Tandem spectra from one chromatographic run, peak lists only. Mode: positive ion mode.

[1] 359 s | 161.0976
91.0468: 470, 92.0561: 450, 102.0387: 290, 103.0502: 340, 104.9095: 340, 105.0718: 879, 115.0523: 649, 117.0681: 500, 119.0756: 360, 121.0667: 180, 127.0563: 290, 128.0623: 460, 129.0608: 360, 131.0495: 679, 131.0696: 410, 132.0467: 440, 145.0640: 669, 145.0907: 310, 146.0757: 999, 147.0777: 380, 155.0634: 519

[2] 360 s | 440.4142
96.9881: 165, 102.0912: 449, 111.0137: 111, 128.1068: 126, 148.9640: 111, 184.1698: 234, 185.1736: 150, 205.0876: 136, 208.1000: 116, 215.9769: 113, 237.8141: 118, 253.7917: 123, 283.2612: 925, 284.1529: 126, 284.2334: 133, 284.2707: 225, 300.2024: 121, 322.1315: 126, 340.3190: 999, 341.3193: 380, 342.3315: 121, 440.4153: 513

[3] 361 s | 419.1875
121.0579: 868, 134.1015: 671, 146.9859: 916, 152.0282: 606, 161.0896: 704, 180.9833: 999, 183.1156: 688, 189.0203: 737, 194.9409: 737, 195.8451: 688, 209.1291: 688, 211.1313: 852, 222.1126: 704, 222.9736: 868, 272.9884: 655, 274.1472: 770, 274.8463: 753, 281.1413: 606, 323.1718: 704, 348.0268: 802, 384.1864: 737, 388.1877: 770

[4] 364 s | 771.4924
117.0922: 266, 169.9589: 248, 226.9498: 242, 230.9612: 188, 290.2408: 309, 358.3425: 272, 371.1865: 206, 394.3192: 212, 397.8108: 230, 407.7085: 182, 410.8008: 164, 468.2312: 212, 477.1625: 182, 507.8212: 200, 541.9612: 315, 552.1887: 176, 570.9932: 194, 578.7621: 248, 589.7211: 176, 607.2444: 182, 638.3856: 164, 771.4847: 999

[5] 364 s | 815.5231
172.0642: 617, 188.0252: 705, 249.1485: 661, 271.1528: 588, 302.0737: 588, 315.9027: 749, 331.1595: 734, 365.2090: 558, 388.2026: 558, 435.2112: 647, 479.8830: 529, 494.0028: 617, 510.2003: 573, 538.4262: 602, 546.8271: 999, 552.3048: 617, 569.0869: 617, 596.1271: 661, 617.5818: 734, 638.3494: 602, 762.3596: 617, 810.9477: 734

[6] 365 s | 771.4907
141.0576: 164, 155.0663: 106, 158.9643: 115, 170.0884: 164, 199.0947: 143, 231.1001: 103, 243.1159: 112, 257.0995: 137, 287.9021: 125, 308.1018: 152, 345.1545: 112, 371.1706: 128, 375.1923: 134, 391.1572: 112, 439.1438: 128, 443.8947: 97, 523.2891: 137, 579.1971: 103, 616.7363: 140, 620.1069: 118, 756.3430: 137, 771.4818: 999

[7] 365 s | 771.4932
107.9626: 792, 169.0854: 735, 173.0369: 754, 185.0812: 754, 199.0891: 792, 200.1054: 999, 243.1191: 829, 281.2376: 886, 294.9283: 717, 296.0334: 717, 315.1922: 981, 369.7647: 829, 371.1630: 867, 419.2257: 717, 435.1989: 735, 453.1300: 717, 454.7626: 829, 459.8488: 867, 482.0350: 924, 634.2527: 867, 639.9799: 943, 695.4874: 867

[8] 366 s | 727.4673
155.0589: 129, 188.0881: 181, 235.9696: 123, 247.9531: 142, 273.1294: 126, 311.0048: 136, 336.1219: 123, 371.1553: 165, 417.7315: 162, 419.1565: 142, 434.4767: 136, 480.9214: 139, 505.6028: 145, 555.1057: 158, 565.9766: 123, 577.7659: 171, 603.3850: 123, 641.3253: 129, 641.3904: 129, 671.4180: 126, 679.5964: 139, 727.4587: 999

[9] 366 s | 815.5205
141.0860: 962, 162.0457: 573, 214.1232: 592, 228.1295: 684, 258.1410: 944, 291.2212: 999, 329.0911: 869, 371.1860: 648, 418.8794: 906, 425.3033: 592, 451.1916: 573, 454.9196: 833, 490.9068: 684, 507.2735: 592, 507.4125: 703, 530.8285: 795, 537.4114: 592, 539.4012: 684, 600.6454: 795, 633.7917: 629, 663.0175: 592, 665.0331: 629

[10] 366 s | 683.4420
125.1139: 760, 155.0664: 732, 199.0863: 563, 214.1144: 520, 218.9703: 591, 229.1316: 492, 232.0906: 661, 271.1528: 717, 276.0879: 577, 306.8873: 563, 331.1885: 633, 337.1773: 661, 370.8601: 563, 407.2500: 507, 424.9996: 872, 504.0913: 704, 529.1652: 647, 558.2943: 577, 597.3527: 520, 615.0670: 619, 623.1695: 999, 680.4742: 858

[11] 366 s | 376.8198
102.0942: 999, 109.0947: 324, 120.0939: 273, 167.0727: 376, 186.1225: 367, 189.9598: 435, 201.0457: 350, 203.1026: 333, 209.0913: 384, 232.1148: 427, 258.8065: 290, 283.8539: 487, 286.2565: 316, 302.1833: 273, 311.3010: 367, 313.0052: 572, 314.1365: 282, 319.3649: 299, 334.1762: 273, 368.3507: 316, 369.3553: 256, 370.3582: 435

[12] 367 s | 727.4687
112.0541: 46, 156.0670: 67, 170.0887: 45, 223.0955: 46, 227.1210: 43, 234.9864: 50, 246.1077: 50, 276.9322: 43, 333.1877: 43, 335.1197: 56, 349.2531: 69, 364.9054: 46, 419.1798: 46, 435.1164: 45, 436.2173: 51, 451.3909: 48, 603.1462: 48, 641.3485: 89, 642.3521: 82, 644.2322: 47, 685.4365: 47, 727.4620: 999

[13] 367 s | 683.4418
129.0200: 59, 139.0680: 61, 155.0393: 64, 169.0804: 71, 199.1091: 79, 200.1017: 58, 243.1211: 59, 283.1505: 71, 299.2512: 59, 405.1646: 99, 408.1371: 64, 419.2263: 71, 484.7618: 62, 506.0600: 64, 559.7726: 61, 590.2286: 62, 595.4673: 75, 597.3169: 67, 598.3304: 89, 625.3474: 59, 672.7914: 63, 683.4318: 999

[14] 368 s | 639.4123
121.9464: 193, 138.0577: 176, 148.9323: 269, 171.0426: 197, 171.0660: 223, 200.0988: 185, 215.0907: 374, 242.8619: 185, 279.0543: 172, 291.2352: 193, 301.1392: 340, 361.1845: 999, 372.8679: 189, 380.1748: 181, 390.9020: 197, 391.1775: 223, 404.9843: 210, 476.7453: 176, 488.0144: 189, 553.2909: 298, 554.3035: 227, 637.8024: 197

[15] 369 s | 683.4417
106.1074: 33, 134.0161: 33, 171.0686: 38, 199.0889: 36, 200.1033: 35, 230.1180: 35, 233.1198: 35, 243.1100: 53, 271.1590: 35, 273.3138: 37, 287.1404: 51, 301.1422: 54, 365.0193: 36, 368.4420: 40, 371.1594: 38, 405.1581: 54, 454.4871: 40, 507.6146: 43, 555.0920: 33, 597.3328: 49, 611.3660: 34, 683.4321: 999

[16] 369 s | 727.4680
199.0949: 136, 232.8494: 96, 237.0932: 198, 244.1196: 99, 260.1273: 148, 288.9062: 142, 301.1414: 133, 302.1848: 118, 315.1182: 114, 326.0223: 139, 400.7974: 111, 402.8441: 133, 494.3749: 139, 535.3416: 99, 566.9197: 102, 588.3827: 121, 603.6055: 99, 625.1534: 114, 640.4034: 99, 680.8842: 127, 724.4848: 99, 727.4586: 999

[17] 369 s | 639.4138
86.8627: 375, 156.0818: 390, 171.0686: 397, 186.0954: 347, 199.0889: 333, 200.1016: 879, 257.1412: 425, 275.1134: 383, 287.1498: 375, 301.1382: 616, 315.0193: 347, 331.0910: 347, 355.1245: 354, 361.1966: 340, 375.1956: 588, 381.1055: 368, 396.8307: 368, 455.1280: 319, 460.5237: 489, 513.2747: 503, 553.3052: 999, 554.2983: 390

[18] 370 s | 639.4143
132.9263: 42, 145.0666: 41, 156.0735: 50, 171.0647: 46, 182.1606: 38, 184.1107: 40, 185.0733: 39, 215.0875: 40, 242.8557: 41, 301.1409: 46, 302.1434: 39, 302.3683: 48, 391.1989: 48, 425.1396: 39, 462.6877: 43, 465.9987: 39, 513.2764: 103, 553.2939: 142, 554.3123: 54, 563.1493: 42, 580.2379: 42, 639.4064: 999

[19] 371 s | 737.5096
94.0335: 173, 205.1046: 177, 251.0942: 144, 259.1176: 129, 262.9312: 129, 301.1513: 151, 313.0267: 221, 329.2359: 136, 360.3233: 162, 392.9667: 125, 419.1733: 136, 428.4084: 136, 430.3055: 129, 447.1891: 140, 478.3937: 166, 498.7527: 118, 512.8119: 125, 557.2608: 155, 616.6187: 144, 623.1101: 151, 712.8908: 136, 737.5002: 999

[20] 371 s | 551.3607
115.9578: 102, 134.9510: 102, 135.0181: 112, 139.0721: 104, 141.0507: 119, 155.0195: 95, 155.0666: 107, 159.0098: 90, 171.0556: 121, 186.0840: 97, 259.1079: 90, 279.1092: 97, 301.1255: 100, 369.1111: 93, 371.1508: 100, 378.0240: 130, 465.2400: 104, 465.7151: 123, 466.2430: 157, 526.3128: 126, 544.9633: 102, 551.3547: 999

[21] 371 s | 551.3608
111.0371: 88, 127.0406: 97, 144.9302: 109, 155.0767: 81, 156.0740: 93, 192.9648: 77, 223.0601: 77, 246.2173: 95, 250.1713: 104, 259.1243: 104, 262.1028: 81, 271.1502: 90, 287.1402: 100, 357.8985: 111, 363.3069: 105, 368.9050: 81, 402.9167: 82, 446.3650: 88, 465.2471: 135, 492.2539: 93, 549.2935: 79, 551.3548: 999

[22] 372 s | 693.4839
117.9879: 74, 233.1810: 63, 238.0108: 57, 301.1456: 80, 311.8262: 66, 331.8417: 82, 357.3528: 54, 386.0343: 65, 406.1192: 69, 407.9542: 65, 418.1882: 57, 454.7128: 54, 470.3358: 60, 496.8882: 55, 520.7485: 50, 550.1614: 58, 593.7257: 58, 634.6404: 68, 691.2701: 74, 691.4114: 69, 691.5842: 55, 693.4767: 999

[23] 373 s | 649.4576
147.0051: 70, 308.1440: 57, 308.6927: 69, 316.1790: 55, 319.1588: 51, 341.8275: 69, 353.7942: 59, 377.2541: 55, 382.1562: 52, 386.1978: 54, 410.7481: 54, 440.0330: 52, 445.3177: 52, 454.4785: 51, 525.4224: 54, 541.3586: 54, 544.6748: 54, 591.1328: 54, 593.6518: 61, 603.4048: 52, 647.4487: 82, 649.4481: 999

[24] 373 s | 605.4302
107.9651: 702, 119.0819: 500, 179.1057: 513, 210.9779: 608, 218.0025: 635, 226.9557: 621, 235.1419: 513, 236.0186: 540, 251.9747: 581, 255.0899: 486, 280.1141: 581, 294.7986: 567, 302.9255: 500, 331.2177: 743, 377.8303: 581, 406.7363: 513, 437.2027: 540, 437.2466: 999, 437.7564: 594, 471.0560: 567, 504.7710: 608, 590.0107: 648

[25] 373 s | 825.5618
221.0995: 146, 232.1362: 142, 321.1495: 142, 321.1959: 190, 325.3505: 142, 388.2853: 129, 389.2900: 134, 425.9564: 159, 459.1493: 172, 468.7737: 155, 491.8247: 207, 491.8997: 185, 537.3992: 164, 538.3989: 172, 600.2507: 164, 634.4335: 129, 636.7769: 134, 817.4169: 159, 821.3138: 121, 822.5692: 129, 823.5284: 138, 825.5577: 999

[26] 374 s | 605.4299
144.0398: 618, 207.8441: 571, 238.1515: 634, 253.1164: 650, 288.0305: 586, 303.0120: 634, 306.0058: 618, 315.1970: 999, 316.9012: 618, 319.1550: 666, 347.1765: 618, 404.7195: 602, 437.2181: 602, 437.2537: 634, 438.2393: 761, 504.3058: 761, 539.8312: 745, 543.2123: 808, 543.3654: 650, 548.1033: 698, 589.0873: 650, 594.2966: 729

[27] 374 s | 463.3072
99.9006: 506, 115.0550: 674, 128.0698: 571, 130.9965: 701, 199.0911: 999, 203.0345: 480, 215.0951: 623, 254.9912: 493, 315.1967: 571, 327.3170: 519, 337.1561: 493, 338.1721: 558, 362.8055: 519, 367.0181: 480, 377.1649: 493, 377.1975: 714, 378.1977: 584, 380.1665: 558, 387.2543: 623, 395.3093: 623, 405.1521: 467, 423.2453: 506

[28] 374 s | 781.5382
161.0085: 84, 285.0052: 80, 299.0905: 102, 354.1386: 185, 390.8503: 77, 392.3115: 90, 398.0287: 82, 398.1190: 73, 413.9488: 92, 446.2504: 84, 468.0540: 75, 497.4772: 92, 499.2456: 98, 500.4381: 92, 523.5488: 82, 568.9113: 75, 573.9784: 73, 587.3062: 73, 597.5811: 98, 681.3201: 82, 737.6309: 96, 781.5302: 999

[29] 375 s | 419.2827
101.0477: 699, 142.0593: 599, 155.0713: 999, 179.8682: 719, 199.0919: 899, 211.0500: 739, 221.0605: 540, 227.0515: 759, 235.0655: 719, 247.0012: 599, 251.0403: 779, 291.0243: 679, 293.1368: 619, 295.8553: 679, 304.9831: 739, 307.1530: 779, 333.1731: 699, 348.1822: 919, 360.2170: 679, 367.1821: 779, 377.1224: 579, 414.8401: 839

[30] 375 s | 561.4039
131.0580: 999, 201.0711: 682, 214.9132: 682, 228.0152: 602, 246.0606: 634, 246.9793: 761, 250.1864: 729, 268.9059: 793, 307.1593: 682, 323.0103: 698, 366.3854: 793, 382.6971: 698, 393.2179: 840, 411.1184: 761, 477.3359: 729, 512.6580: 761, 516.2876: 602, 520.9062: 857, 535.8340: 634, 541.2056: 666, 556.9641: 634, 558.1202: 793

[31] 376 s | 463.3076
87.9980: 99, 123.0567: 88, 127.0389: 220, 142.0548: 94, 171.0609: 92, 193.1195: 111, 216.9901: 113, 217.0898: 80, 230.9704: 82, 253.1326: 80, 259.9449: 94, 263.1572: 111, 325.8931: 86, 337.1668: 164, 341.2430: 78, 377.1753: 80, 377.1982: 76, 381.2272: 97, 410.2041: 78, 419.1693: 80, 424.2086: 80, 463.3016: 999

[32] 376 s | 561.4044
171.0609: 925, 174.8089: 740, 222.8577: 962, 253.8234: 740, 300.1229: 777, 315.1855: 832, 323.7946: 684, 324.8878: 721, 325.3867: 684, 339.1029: 758, 349.1824: 795, 354.8022: 888, 362.3701: 999, 394.1869: 721, 395.2110: 647, 399.8061: 851, 456.9389: 925, 460.4087: 814, 466.3296: 740, 470.8880: 684, 509.9180: 684, 536.2541: 666

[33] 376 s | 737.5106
184.8866: 50, 236.9738: 39, 355.0685: 37, 371.1674: 44, 389.3689: 45, 390.4300: 40, 400.0330: 55, 401.0368: 39, 428.2437: 42, 502.8773: 45, 511.6993: 55, 518.7514: 44, 557.8060: 38, 561.1815: 35, 627.0014: 40, 639.9203: 35, 670.2591: 47, 672.4198: 63, 727.4508: 36, 730.9497: 39, 734.6693: 35, 737.4998: 999

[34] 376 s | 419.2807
49.9971: 136, 118.9604: 85, 145.9766: 200, 155.0666: 132, 157.0457: 83, 160.9254: 93, 171.0609: 95, 189.0942: 93, 199.9553: 90, 223.1074: 102, 252.8192: 93, 260.1952: 88, 288.0309: 124, 294.1431: 83, 295.1886: 110, 313.2064: 144, 321.1890: 110, 338.0006: 105, 357.2207: 105, 360.9772: 134, 371.2939: 158, 419.2780: 999

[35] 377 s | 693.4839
172.0330: 26, 301.2167: 23, 319.2974: 31, 371.9228: 25, 376.9603: 28, 379.0150: 24, 385.0096: 25, 386.2877: 25, 393.2386: 27, 396.4381: 26, 407.4149: 25, 450.2200: 25, 454.3936: 26, 531.2231: 23, 545.7715: 26, 593.3560: 23, 624.0291: 34, 626.2435: 27, 642.4446: 30, 646.8057: 26, 649.9174: 28, 693.4742: 999

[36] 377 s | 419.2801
112.0519: 278, 127.0426: 361, 157.0156: 395, 208.1054: 229, 215.0417: 257, 245.1375: 354, 248.0378: 347, 267.0685: 312, 279.0591: 291, 293.1346: 222, 294.1274: 236, 297.9268: 298, 316.0905: 243, 316.9190: 243, 331.2068: 229, 333.1584: 229, 334.0672: 340, 342.2619: 229, 353.1655: 257, 380.7646: 264, 413.8518: 229, 419.2786: 999

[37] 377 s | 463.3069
75.0547: 671, 98.9580: 611, 100.9598: 701, 105.9127: 641, 118.9256: 686, 124.9449: 760, 171.0737: 656, 175.0377: 611, 199.1005: 999, 216.0264: 835, 222.8664: 611, 273.9525: 507, 287.8347: 507, 295.2738: 894, 300.9922: 596, 365.1332: 746, 377.1782: 626, 383.1179: 656, 383.1540: 567, 384.1626: 641, 389.2467: 581, 419.6580: 686

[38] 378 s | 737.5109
312.1889: 908, 313.2307: 654, 349.2528: 708, 360.0472: 926, 372.1493: 672, 386.2016: 999, 390.8190: 763, 403.0757: 690, 405.1723: 708, 417.2355: 745, 478.7286: 599, 504.2524: 818, 504.7307: 581, 512.3068: 617, 551.7674: 781, 556.7765: 726, 599.6656: 836, 600.2750: 890, 605.3326: 581, 632.0544: 636, 641.5269: 708, 735.4490: 636

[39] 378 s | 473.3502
133.0593: 714, 148.1003: 767, 220.0261: 589, 250.8638: 589, 256.0062: 856, 274.8591: 856, 282.0127: 999, 286.1320: 785, 293.1810: 714, 294.1223: 624, 305.1744: 928, 332.1891: 802, 353.2141: 714, 380.9160: 820, 387.0313: 785, 394.8308: 731, 420.1760: 785, 430.1153: 785, 445.9017: 910, 454.1730: 589, 469.1012: 785, 471.3022: 749

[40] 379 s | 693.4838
166.0941: 999, 190.1191: 810, 222.9824: 706, 240.8314: 620, 265.1660: 775, 267.8367: 637, 285.0525: 654, 297.1820: 585, 302.1329: 569, 350.2691: 569, 359.1341: 585, 377.1537: 551, 383.2038: 654, 423.7700: 792, 441.1863: 672, 445.5111: 878, 457.1515: 637, 471.2722: 637, 488.6608: 603, 489.2241: 844, 602.7551: 603, 641.3507: 620

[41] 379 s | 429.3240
179.0578: 720, 183.8946: 885, 201.0939: 655, 213.0036: 475, 232.1636: 606, 258.1380: 491, 259.1431: 410, 270.9270: 737, 283.0767: 704, 294.1362: 622, 299.0893: 541, 302.9811: 835, 312.2911: 410, 312.7344: 426, 347.1397: 737, 351.0630: 524, 371.1710: 508, 375.8908: 999, 392.0991: 901, 392.3080: 573, 418.4685: 622, 427.3173: 606

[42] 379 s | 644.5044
127.1549: 696, 213.0994: 999, 224.0358: 839, 224.9155: 607, 228.1327: 517, 256.9403: 535, 259.1143: 660, 259.1944: 607, 279.8245: 642, 283.2207: 713, 295.2158: 535, 353.3228: 874, 360.9241: 553, 365.8336: 535, 383.1843: 767, 438.7566: 625, 470.8403: 571, 471.3500: 571, 517.3514: 660, 537.3836: 696, 642.4046: 892, 642.9294: 767

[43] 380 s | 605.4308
60.0681: 23, 155.0668: 23, 206.8559: 19, 214.0801: 19, 214.9750: 24, 233.1932: 19, 250.0171: 19, 271.1569: 19, 288.9542: 22, 297.8416: 20, 324.2859: 19, 386.8795: 20, 394.1004: 27, 423.8445: 20, 430.0337: 26, 477.0372: 19, 528.4984: 19, 539.6570: 19, 570.5139: 19, 572.8599: 21, 593.8859: 21, 605.4230: 999

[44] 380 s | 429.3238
67.9235: 143, 145.9046: 112, 165.0726: 91, 177.1007: 105, 188.1486: 105, 192.9925: 94, 200.8713: 80, 210.0485: 72, 261.1417: 91, 268.1565: 80, 276.1184: 70, 285.8802: 80, 294.2186: 108, 310.0727: 96, 311.2339: 105, 311.2900: 122, 327.2315: 77, 358.2639: 70, 368.3319: 87, 422.1416: 96, 423.2014: 87, 429.3182: 999

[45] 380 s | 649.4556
107.9670: 245, 140.0717: 211, 175.0750: 194, 208.9164: 164, 240.9059: 159, 251.0977: 172, 261.2143: 181, 274.8301: 177, 289.2554: 224, 315.1259: 168, 320.2591: 194, 337.0357: 190, 350.2793: 159, 372.1655: 181, 374.2148: 155, 416.1354: 155, 487.3207: 172, 597.0282: 172, 616.2934: 168, 646.0126: 177, 646.6198: 177, 649.4516: 999

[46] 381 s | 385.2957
132.9885: 298, 139.1122: 237, 175.9213: 185, 182.1609: 256, 183.0619: 142, 184.0650: 194, 194.0973: 161, 222.0535: 194, 242.0720: 189, 254.7377: 308, 265.7923: 161, 272.9525: 185, 280.1647: 142, 286.0889: 241, 289.8989: 166, 299.1040: 142, 320.0775: 142, 320.1131: 166, 342.1596: 175, 356.1611: 151, 382.3205: 175, 385.2930: 999

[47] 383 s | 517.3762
142.9505: 16, 143.0156: 31, 155.9303: 19, 167.9952: 15, 180.9619: 17, 239.8256: 15, 256.8957: 21, 262.1025: 15, 272.0388: 16, 279.1093: 16, 303.1649: 16, 305.0947: 17, 327.8398: 17, 362.0065: 16, 375.1659: 17, 384.8147: 17, 390.3002: 16, 422.1819: 18, 442.2532: 15, 476.1806: 16, 508.4539: 18, 517.3709: 999

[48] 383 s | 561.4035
98.9284: 785, 128.0588: 785, 147.0800: 767, 205.0533: 660, 239.0895: 946, 251.1226: 606, 272.8831: 910, 274.0516: 713, 287.9600: 856, 289.1061: 642, 290.1493: 660, 300.1712: 785, 355.9992: 713, 371.1789: 678, 377.7107: 624, 402.0538: 999, 410.7646: 713, 466.3769: 713, 479.2039: 713, 524.0991: 946, 537.0656: 910, 558.4314: 713

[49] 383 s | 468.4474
72.9523: 96, 102.0909: 161, 123.1188: 139, 148.0035: 82, 235.1360: 107, 291.1028: 97, 299.2994: 119, 305.8357: 102, 311.2932: 977, 312.2964: 275, 312.3251: 84, 313.3035: 90, 328.3206: 229, 329.3303: 88, 341.2393: 100, 351.3168: 105, 359.2587: 92, 368.3512: 999, 369.3491: 195, 370.3542: 149, 394.3629: 177, 413.3827: 129

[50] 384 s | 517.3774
121.0623: 725, 125.1341: 685, 147.0872: 999, 198.1273: 901, 219.0206: 920, 229.1078: 842, 243.8616: 901, 290.1730: 666, 293.1369: 725, 297.2301: 666, 299.0928: 783, 334.1729: 607, 336.9438: 705, 340.1996: 764, 341.9602: 646, 345.6988: 607, 366.9384: 666, 396.0779: 725, 405.9983: 959, 411.1679: 822, 441.4874: 842, 509.4280: 783

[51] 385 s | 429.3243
113.9689: 773, 119.0863: 697, 120.0766: 773, 151.0995: 773, 167.0780: 679, 171.1181: 999, 179.8844: 810, 199.1343: 867, 214.1584: 622, 224.9215: 622, 238.1149: 848, 251.1888: 679, 277.8902: 754, 282.1867: 659, 289.2617: 999, 319.1838: 641, 320.8715: 923, 345.2364: 716, 357.2507: 622, 371.1519: 867, 395.0889: 622, 408.7460: 886

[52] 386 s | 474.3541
155.0541: 940, 158.0899: 881, 178.9539: 724, 185.9570: 999, 210.1201: 803, 213.1284: 881, 224.0178: 646, 239.1139: 666, 245.8828: 646, 252.2907: 901, 268.1885: 842, 292.0405: 666, 312.9174: 411, 325.1029: 646, 330.0958: 588, 374.1178: 529, 395.0326: 529, 431.1396: 196

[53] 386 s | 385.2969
134.0991: 694, 149.0683: 638, 150.9966: 541, 154.9450: 610, 161.0213: 596, 170.0418: 638, 185.1165: 638, 203.0630: 624, 224.1042: 749, 240.9425: 569, 251.0814: 610, 265.1432: 582, 280.0908: 555, 299.1040: 999, 300.0882: 596, 308.0601: 541, 318.8602: 610, 329.2465: 541, 348.1118: 582, 351.1561: 541, 379.0112: 694, 382.0551: 680

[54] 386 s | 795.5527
115.0785: 92, 116.0585: 113, 123.9413: 92, 139.0368: 128, 156.0967: 108, 164.1096: 103, 184.8891: 95, 230.9853: 108, 307.1979: 154, 366.3094: 128, 391.3189: 123, 459.7551: 108, 476.4712: 131, 494.6626: 105, 538.3959: 118, 568.0527: 105, 651.0596: 103, 696.6640: 126, 725.8192: 98, 726.5809: 98, 762.1570: 118, 795.5490: 999

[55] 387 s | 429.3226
102.0950: 627, 107.0857: 999, 111.1144: 864, 112.9007: 813, 135.1199: 915, 145.9887: 678, 163.0229: 660, 175.1275: 881, 222.9322: 779, 257.8570: 457, 262.7766: 491, 269.1808: 440, 284.9016: 982, 300.8339: 627, 301.1377: 457, 325.2362: 593, 343.1799: 694, 348.8332: 508, 353.1773: 457, 389.1414: 457, 404.1640: 559, 419.0921: 576

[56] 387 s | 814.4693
195.0856: 165, 239.0754: 214, 309.1609: 219, 364.1988: 156, 376.2811: 156, 392.2322: 170, 408.2018: 999, 421.2142: 280, 422.2413: 228, 455.2152: 147, 534.3084: 228, 538.2923: 153, 552.3132: 644, 552.3763: 182, 553.3173: 381, 656.3699: 199, 680.9579: 156, 710.1519: 156, 710.4080: 707, 711.4151: 202, 751.5049: 170, 812.1574: 150

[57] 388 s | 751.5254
184.1675: 786, 192.1031: 737, 221.1527: 835, 223.0451: 491, 273.1892: 655, 307.8964: 524, 314.8396: 491, 317.1712: 753, 320.1343: 655, 343.1394: 606, 348.8555: 704, 368.3355: 622, 408.8470: 606, 486.2138: 573, 549.6619: 475, 550.3293: 491, 577.5997: 999, 731.0363: 639, 731.8007: 999, 744.8177: 557, 746.0458: 557, 749.6871: 688

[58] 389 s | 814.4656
184.8947: 121, 237.1423: 126, 278.1192: 145, 297.2438: 137, 301.0995: 124, 309.2191: 137, 381.2000: 118, 408.2025: 308, 409.1928: 142, 409.2411: 124, 422.2116: 184, 424.2496: 121, 455.2356: 197, 538.2968: 137, 539.3049: 121, 552.3049: 166, 553.3226: 181, 581.3411: 174, 704.0121: 129, 710.4170: 260, 713.4595: 121, 814.4567: 999

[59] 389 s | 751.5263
46.9516: 209, 76.9408: 343, 156.9434: 226, 181.0690: 279, 253.8392: 261, 274.9155: 238, 329.2070: 308, 329.2323: 279, 343.1317: 232, 356.9125: 232, 366.9423: 261, 392.8523: 215, 423.9381: 215, 442.1359: 244, 518.7786: 221, 591.4623: 209, 594.2585: 256, 616.7916: 232, 732.4624: 250, 749.4576: 238, 751.5153: 999, 751.5245: 738

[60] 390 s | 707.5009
104.8829: 979, 247.8969: 685, 297.2403: 744, 297.9339: 744, 316.0234: 861, 362.8589: 861, 368.3389: 666, 390.2843: 999, 402.8123: 764, 409.8009: 881, 419.8458: 803, 425.2832: 744, 425.3160: 725, 425.3488: 842, 434.7635: 861, 434.8133: 823, 452.8805: 666, 562.6580: 803, 567.9059: 861, 592.4064: 744, 605.4897: 783, 693.4529: 685

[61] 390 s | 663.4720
143.9946: 29, 158.0975: 27, 235.9087: 23, 291.2215: 24, 297.2472: 26, 311.3000: 29, 345.2289: 23, 347.2362: 27, 356.8821: 29, 374.2257: 22, 377.2001: 29, 407.6763: 24, 495.2559: 24, 519.5811: 22, 549.7312: 29, 573.6547: 30, 579.2936: 24, 633.4016: 22, 635.3716: 33, 649.4003: 30, 657.6837: 25, 663.4654: 999

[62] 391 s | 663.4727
133.0619: 25, 134.0925: 27, 199.0700: 24, 275.1073: 28, 344.8450: 33, 361.0798: 25, 376.3045: 24, 383.1221: 26, 383.1427: 26, 385.8701: 27, 470.4568: 25, 495.2687: 25, 504.5977: 27, 538.0676: 26, 542.3605: 24, 552.3252: 38, 555.4214: 30, 558.4227: 24, 572.2408: 24, 660.8737: 24, 661.8002: 27, 663.4649: 999

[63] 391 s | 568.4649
102.0106: 233, 102.0921: 364, 123.1140: 573, 124.1220: 164, 185.8787: 172, 195.0746: 160, 241.1469: 168, 282.8060: 188, 311.2940: 827, 312.2943: 336, 328.3270: 168, 331.8599: 197, 368.3518: 999, 369.3548: 565, 381.1695: 168, 385.0105: 176, 394.3611: 201, 395.3777: 184, 426.8286: 172, 473.2367: 217, 520.7305: 160, 566.4327: 258

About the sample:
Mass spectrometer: maXis
Preparation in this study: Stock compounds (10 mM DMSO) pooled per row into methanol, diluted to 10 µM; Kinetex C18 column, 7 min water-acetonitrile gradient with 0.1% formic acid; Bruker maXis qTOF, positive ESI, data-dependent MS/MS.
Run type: standard
Extract: methanol
Dose: 10 µM
Project: NIH Pharmacologically Active Library
MassIVE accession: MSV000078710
